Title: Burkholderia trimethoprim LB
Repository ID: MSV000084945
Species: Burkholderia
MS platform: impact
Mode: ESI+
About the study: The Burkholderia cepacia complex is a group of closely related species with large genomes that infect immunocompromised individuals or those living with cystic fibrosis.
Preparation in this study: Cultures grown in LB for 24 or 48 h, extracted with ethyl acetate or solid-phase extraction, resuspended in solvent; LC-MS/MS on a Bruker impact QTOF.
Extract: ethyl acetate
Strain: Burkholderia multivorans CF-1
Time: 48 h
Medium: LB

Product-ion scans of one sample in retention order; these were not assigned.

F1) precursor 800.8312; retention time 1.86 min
280.0967:100, 281.0990:9, 283.1060:6, 345.0750:7, 363.0890:5, 410.1530:9, 410.6552:6, 540.2113:27, 540.7144:16, 541.2114:7

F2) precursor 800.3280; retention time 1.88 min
280.0967:100, 281.1002:7, 345.0765:6, 410.1540:14, 410.6534:4, 540.2109:26, 540.7123:22, 541.2124:8

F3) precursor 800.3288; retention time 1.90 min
280.0971:100, 281.0999:6, 345.0754:8, 410.1550:10, 410.6557:5, 540.2106:24, 540.7141:18, 541.2128:9

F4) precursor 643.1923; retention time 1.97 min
261.1227:36, 280.0983:5, 294.0294:9, 312.0395:54, 313.0441:8, 314.0378:26, 322.0254:8, 324.0213:5, 365.0652:9, 383.0766:100, 384.0804:16, 385.0748:51

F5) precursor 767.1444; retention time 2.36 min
294.0287:5, 312.0394:42, 313.0413:6, 314.0366:24, 322.0241:8, 324.0214:3, 365.0662:8, 366.0529:3, 367.0628:5, 383.0764:100, 384.0797:18, 385.0734:65, 386.0766:8, 387.0717:6

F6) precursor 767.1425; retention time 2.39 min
294.0288:5, 296.0248:3, 312.0396:46, 313.0428:6, 314.0370:26, 322.0236:7, 324.0202:6, 365.0661:9, 367.0625:6, 383.0760:100, 384.0787:19, 385.0734:62, 386.0773:7, 387.0725:7

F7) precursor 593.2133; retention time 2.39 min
210.0793:36, 211.1439:22, 294.0287:9, 296.0289:7, 312.0398:60, 313.0422:7, 314.0372:27, 322.0242:10, 324.0200:5, 365.0672:8, 367.0635:6, 383.0759:100, 384.0790:16, 385.0742:49

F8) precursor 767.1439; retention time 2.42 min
294.0295:6, 312.0399:43, 313.0435:6, 314.0375:26, 316.0357:3, 322.0246:7, 324.0210:4, 365.0664:8, 367.0641:4, 383.0769:100, 384.0813:17, 385.0744:62, 386.0779:8, 387.0714:6

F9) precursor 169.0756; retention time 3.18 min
115.0540:18, 169.0754:100

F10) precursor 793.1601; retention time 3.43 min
296.0455:66, 297.0487:8, 298.0425:39, 306.0290:10, 308.0267:6, 349.0718:5, 350.0566:6, 351.0673:4, 367.0823:100, 368.0858:16, 369.0793:62, 370.0827:7, 371.0780:6, 425.0880:6

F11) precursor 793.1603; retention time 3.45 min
296.0453:63, 297.0488:11, 298.0421:41, 299.0449:4, 306.0297:11, 308.0267:7, 349.0728:6, 350.0564:5, 367.0826:100, 368.0854:19, 369.0796:66, 370.0824:7, 371.0788:6, 425.0876:6

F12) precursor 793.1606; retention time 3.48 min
296.0444:64, 297.0491:8, 298.0421:37, 306.0288:12, 308.0261:7, 349.0715:5, 350.0563:7, 351.0661:4, 367.0817:100, 368.0848:17, 369.0790:65, 370.0822:8, 371.0762:6, 425.0873:7

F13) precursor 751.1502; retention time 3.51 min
296.0446:63, 297.0488:10, 298.0419:43, 306.0288:9, 308.0265:9, 329.0808:5, 349.0717:6, 350.0592:6, 352.0535:5, 367.0814:100, 368.0852:15, 369.0787:61, 370.0803:8, 371.0759:5

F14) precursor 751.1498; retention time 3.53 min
296.0449:63, 297.0468:9, 298.0418:41, 300.0405:4, 306.0300:12, 308.0267:6, 329.0790:7, 349.0708:5, 350.0583:7, 351.0682:5, 367.0822:100, 368.0845:16, 369.0793:63, 371.0773:7

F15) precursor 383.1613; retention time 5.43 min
253.0991:6, 383.1609:100

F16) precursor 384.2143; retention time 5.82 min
382.1969:3, 384.2130:100

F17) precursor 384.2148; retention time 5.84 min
248.1630:2, 384.2137:100

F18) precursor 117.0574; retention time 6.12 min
89.0387:56, 90.0466:34, 117.0574:100

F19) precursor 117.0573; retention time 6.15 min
89.0387:49, 90.0463:30, 115.0552:2, 117.0573:100

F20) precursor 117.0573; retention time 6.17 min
89.0387:55, 90.0465:32, 115.0551:2, 117.0574:100

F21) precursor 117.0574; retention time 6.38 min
89.0387:49, 90.0461:30, 115.0542:5, 117.0571:100

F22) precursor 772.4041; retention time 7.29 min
206.1146:5, 696.3884:11, 772.4018:100

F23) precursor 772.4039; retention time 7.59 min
206.1143:4, 313.1624:7, 408.2124:6, 696.3855:12, 728.4083:5, 772.3997:100

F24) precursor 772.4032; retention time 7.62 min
123.0651:5, 206.1150:6, 408.2151:5, 696.3859:11, 697.3882:5, 772.4017:100

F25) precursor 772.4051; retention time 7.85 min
206.1154:6, 286.1409:7, 313.1625:5, 382.2022:6, 408.2131:7, 696.3889:14, 697.3885:7, 772.4014:100

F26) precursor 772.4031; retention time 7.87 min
123.0650:5, 176.1041:4, 206.1141:5, 286.1415:24, 313.1640:5, 382.1982:23, 383.1996:8, 408.2143:9, 696.3856:17, 697.3863:7, 772.4006:100

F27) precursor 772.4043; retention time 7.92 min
123.0652:6, 176.1054:5, 206.1144:6, 286.1417:31, 287.1443:6, 313.1646:7, 382.1992:27, 383.2020:10, 408.2139:6, 696.3845:17, 697.3916:7, 728.4109:6, 772.4008:100

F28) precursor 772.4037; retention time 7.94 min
123.0659:5, 176.1045:4, 206.1143:4, 286.1407:28, 313.1644:7, 382.1993:36, 383.2031:9, 696.3882:15, 772.4002:100

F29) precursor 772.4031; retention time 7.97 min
123.0655:5, 206.1150:7, 286.1414:36, 287.1428:5, 313.1642:6, 382.1987:40, 383.2023:9, 408.2137:4, 696.3860:13, 697.3933:6, 728.4103:5, 772.3994:100

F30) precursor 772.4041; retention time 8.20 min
382.1991:8, 408.2142:5, 696.3854:13, 697.3882:6, 728.4104:11, 772.4003:100

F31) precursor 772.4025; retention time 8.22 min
382.1997:10, 408.2142:5, 696.3858:16, 697.3925:5, 728.4114:13, 772.3996:100

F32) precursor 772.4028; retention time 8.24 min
286.1410:5, 382.1995:8, 408.2142:6, 696.3853:13, 697.3904:5, 728.4111:13, 729.4199:6, 772.3998:100

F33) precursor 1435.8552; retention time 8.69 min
246.1489:9, 283.1688:9, 379.2628:15, 387.2313:11, 405.2421:27, 423.2524:55, 424.2559:14, 642.4153:20, 686.4047:29, 687.4089:12, 718.4305:100, 719.4342:45, 720.4379:10, 1435.8536:24

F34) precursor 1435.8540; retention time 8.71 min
246.1483:8, 379.2628:15, 387.2317:12, 405.2421:28, 423.2528:56, 424.2563:15, 642.4156:21, 643.4190:8, 686.4053:29, 687.4088:12, 718.4312:100, 719.4346:47, 720.4379:10, 1435.8546:22

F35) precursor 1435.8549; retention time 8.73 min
377.2471:7, 379.2628:13, 387.2320:10, 405.2418:24, 423.2526:49, 424.2559:14, 642.4156:20, 643.4189:8, 686.4051:28, 687.4088:11, 718.4311:100, 719.4347:43, 720.4377:10, 1435.8545:20

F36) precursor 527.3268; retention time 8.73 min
256.1696:100, 257.1723:16, 272.1644:57, 273.1678:9

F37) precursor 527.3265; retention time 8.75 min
256.1692:100, 257.1725:15, 272.1642:60, 273.1674:10

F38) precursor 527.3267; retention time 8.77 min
256.1690:100, 257.1721:16, 272.1641:60, 273.1675:9

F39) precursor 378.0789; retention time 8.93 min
209.1283:15, 218.1284:9, 261.0605:12, 272.0525:100, 273.0560:21, 292.2019:14, 293.2009:7, 300.0474:24, 302.1866:11, 317.0506:34, 318.0549:8, 360.0684:29, 376.2585:92, 378.0794:90

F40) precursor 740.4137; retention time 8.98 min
364.1007:7, 365.1029:2, 398.2424:3, 448.2462:15, 449.2487:4, 528.3430:3, 661.8883:3, 664.3977:72, 665.4019:36, 666.4030:6, 740.4128:100

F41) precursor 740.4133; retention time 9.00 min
346.0884:6, 364.1002:35, 365.1039:8, 398.2430:4, 448.2475:11, 449.2531:3, 661.8878:5, 664.3978:77, 665.4020:36, 666.4055:7, 740.4133:100

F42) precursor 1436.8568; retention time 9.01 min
246.1486:10, 272.1650:11, 290.1754:10, 361.2523:12, 379.2635:30, 405.2427:10, 423.2535:18, 642.4160:49, 643.4191:20, 686.4051:15, 718.4314:100, 719.4348:46, 720.4383:11, 1436.8585:12

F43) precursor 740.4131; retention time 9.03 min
346.0891:15, 347.0929:4, 364.1001:96, 365.1033:21, 366.0978:7, 398.2424:5, 448.2480:10, 661.8871:6, 662.3914:4, 664.3967:77, 665.4005:29, 666.4044:7, 740.4101:100

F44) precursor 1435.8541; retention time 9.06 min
95.0854:11, 246.1483:10, 272.1639:11, 290.1744:11, 361.2517:11, 379.2623:30, 423.2524:19, 642.4140:48, 643.4172:19, 686.4035:13, 718.4291:100, 719.4324:44, 720.4360:10, 1435.8517:14

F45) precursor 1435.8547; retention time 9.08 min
95.0853:11, 246.1486:11, 272.1637:14, 290.1737:12, 361.2520:11, 379.2630:27, 423.2516:20, 642.4135:38, 643.4174:16, 686.4040:12, 718.4289:100, 719.4329:45, 720.4355:10, 1435.8531:15

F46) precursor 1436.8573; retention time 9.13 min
95.0854:14, 272.1643:23, 290.1745:18, 356.2218:15, 379.2627:13, 405.2419:20, 423.2526:37, 424.2557:11, 642.4165:13, 686.4047:11, 718.4307:100, 719.4340:47, 720.4373:11, 1436.8579:25

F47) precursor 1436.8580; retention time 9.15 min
95.0856:13, 272.1645:20, 290.1748:17, 356.2220:16, 379.2628:12, 387.2320:10, 405.2424:21, 423.2529:38, 424.2569:11, 686.4053:13, 718.4308:100, 719.4343:45, 720.4376:11, 1436.8563:23

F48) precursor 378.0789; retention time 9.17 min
209.1284:8, 261.0604:9, 272.0523:100, 273.0555:18, 292.2017:8, 300.0477:25, 302.1857:6, 317.0504:32, 318.0527:7, 340.6848:8, 360.0686:25, 361.0715:6, 376.2592:49, 378.0795:90

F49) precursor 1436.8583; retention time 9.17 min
95.0856:12, 272.1638:21, 290.1746:17, 356.2216:17, 379.2628:12, 387.2314:11, 405.2418:21, 423.2526:39, 424.2564:12, 686.4042:12, 718.4307:100, 719.4339:45, 720.4368:12, 1436.8569:23

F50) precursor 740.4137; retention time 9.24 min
122.0581:1, 123.0653:1, 176.1034:1, 206.1146:1, 312.1924:1, 448.2456:13, 449.2483:3, 528.3447:3, 664.3957:59, 665.3987:29, 666.4006:5, 740.4110:100

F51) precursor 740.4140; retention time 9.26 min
206.1145:2, 448.2455:14, 449.2494:4, 528.3453:3, 664.3961:67, 665.3995:29, 666.4018:5, 740.4114:100

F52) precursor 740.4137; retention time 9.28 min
206.1141:2, 448.2460:12, 449.2500:2, 528.3455:3, 664.3964:66, 665.4001:28, 666.4024:6, 740.4121:100

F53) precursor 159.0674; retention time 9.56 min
92.0498:6, 120.0451:11, 130.0647:41, 131.0675:5, 159.0674:100

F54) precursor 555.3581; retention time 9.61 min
270.1844:100, 271.1879:17, 286.1794:77, 287.1829:13

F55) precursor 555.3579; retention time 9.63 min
270.1845:100, 271.1878:17, 286.1794:69, 287.1829:12

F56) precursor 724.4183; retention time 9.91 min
123.0647:2, 270.1460:2, 432.2508:15, 433.2561:5, 528.3442:3, 648.4001:77, 649.4039:34, 650.4062:7, 724.4152:100

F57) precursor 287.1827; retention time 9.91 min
130.0644:16, 132.0438:12, 144.0438:19, 146.0594:11, 158.0596:52, 159.0667:63, 160.0732:18, 162.0543:21, 172.0749:22, 175.0626:30, 184.0748:50, 198.0906:37, 212.1069:17, 287.1822:100

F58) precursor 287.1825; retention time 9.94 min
132.0447:14, 144.0439:16, 158.0597:63, 159.0672:73, 160.0730:19, 162.0552:19, 172.0752:28, 175.0628:27, 184.0749:51, 185.0799:13, 198.0905:32, 212.1064:20, 239.2565:15, 287.1833:100

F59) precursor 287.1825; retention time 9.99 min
130.0650:10, 144.0432:17, 146.0597:16, 158.0600:40, 159.0673:100, 160.0740:20, 162.0556:22, 172.0763:32, 175.0632:25, 184.0758:36, 185.0800:16, 198.0916:30, 212.1067:19, 287.1840:66

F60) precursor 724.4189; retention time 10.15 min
363.1770:7, 432.2504:15, 433.2565:3, 528.3439:3, 646.3860:8, 647.3894:6, 648.4011:70, 649.4046:31, 650.4060:7, 722.4011:12, 724.4164:100
